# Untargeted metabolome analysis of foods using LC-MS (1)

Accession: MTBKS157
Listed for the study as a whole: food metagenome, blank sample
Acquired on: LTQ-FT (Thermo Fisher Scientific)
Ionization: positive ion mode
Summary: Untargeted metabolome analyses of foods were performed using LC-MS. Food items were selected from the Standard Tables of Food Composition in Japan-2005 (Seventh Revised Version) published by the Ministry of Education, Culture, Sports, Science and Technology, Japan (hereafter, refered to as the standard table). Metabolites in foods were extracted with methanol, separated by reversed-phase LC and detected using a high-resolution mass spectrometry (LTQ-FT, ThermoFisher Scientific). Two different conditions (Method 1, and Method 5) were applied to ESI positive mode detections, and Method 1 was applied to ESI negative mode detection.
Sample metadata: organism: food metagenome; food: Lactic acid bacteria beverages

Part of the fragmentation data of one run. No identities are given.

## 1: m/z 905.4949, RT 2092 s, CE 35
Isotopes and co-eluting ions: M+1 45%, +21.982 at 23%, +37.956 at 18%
788.4194 100
770.3784 76
752.3519 34
887.5305 18
717.3692 16
699.2974 16
869.5007 13
681.2255 10
734.2399 8
664.2730 5
870.5193 5
598.3849 5
529.4594 4
872.5422 4
599.5869 4
563.3182 4
780.9587 4
494.1420 3

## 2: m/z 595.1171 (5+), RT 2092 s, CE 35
678.4966 100
646.2702 7
1957.4532 7
1995.3109 6
1971.3063 3
673.9804 3
263.1703 3

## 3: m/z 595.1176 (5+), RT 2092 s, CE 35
678.5137 100
1988.7468 10
646.3666 6
562.3712 4
1965.1432 4
263.1485 3

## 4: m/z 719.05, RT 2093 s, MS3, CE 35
705.5084 100
697.9848 62
700.8321 16
681.4136 16
678.3886 10
687.6849 10
706.4871 7
710.1423 7
690.4894 6
673.2080 3

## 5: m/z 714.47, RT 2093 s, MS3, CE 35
698.0884 100
701.2379 98
705.6934 46
704.9401 27
571.1014 21
659.4988 20
666.5062 18
684.5910 14
673.7140 13
556.0750 12
689.3231 4
645.4949 4
640.4572 4

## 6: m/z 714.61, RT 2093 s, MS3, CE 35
697.8040 100
701.0354 99
705.3765 70
698.5098 56
684.4018 24
693.6508 20
621.6725 18
685.0612 17
644.8236 16
673.6761 16
666.1883 15
702.9912 13
651.9376 12
529.0906 10
690.4457 10
683.4833 10
694.8783 10
701.7524 9

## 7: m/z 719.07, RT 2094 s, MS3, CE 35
705.4982 100
698.1479 48
681.3010 29
700.8015 9
684.6010 8
673.7295 6
617.5179 6
678.3248 5
640.6020 5
693.3521 4
610.8923 4
707.8195 4

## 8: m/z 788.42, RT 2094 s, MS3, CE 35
770.3411 100
752.5390 84
642.2051 8
525.6461 8
460.2147 7
689.4847 6
734.5643 6
481.5179 5
624.6122 5
507.5645 5
499.1237 4
571.3092 4

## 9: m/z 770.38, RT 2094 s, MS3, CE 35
752.4520 100
734.5675 29
716.1785 10
736.6650 9
582.3444 7
598.6714 4
673.5397 4
708.2041 3
716.8293 3
499.8835 3

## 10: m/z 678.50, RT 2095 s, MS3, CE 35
666.6663 100
625.0320 21
584.8155 17
639.4491 15
646.0273 15
617.9819 13
649.2501 11
613.5416 11
617.0540 10
643.0107 10
637.5180 9
654.5538 8
667.5496 8
653.6481 8
570.8665 6
594.1093 6
665.2475 6
669.8657 5

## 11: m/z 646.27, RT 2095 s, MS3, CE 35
569.8558 100
639.2414 81
621.5240 72
634.8043 46
614.3655 41
256.2095 36
585.5488 35
390.0981 27
501.4807 22
226.2221 19
360.2116 19
531.5511 18
586.4904 15
606.3905 14
455.3741 11
557.3710 10
559.7849 10
217.2456 6

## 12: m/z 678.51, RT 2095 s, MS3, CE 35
666.5495 100
667.2028 59
649.1611 54
625.0919 49
661.8140 37
639.6376 34
634.9254 27
646.1901 26
613.6652 23
646.9196 19
632.5690 17
637.9297 17
656.1940 17
652.0500 16
647.9337 14
616.1409 13
653.8082 13
643.1722 12
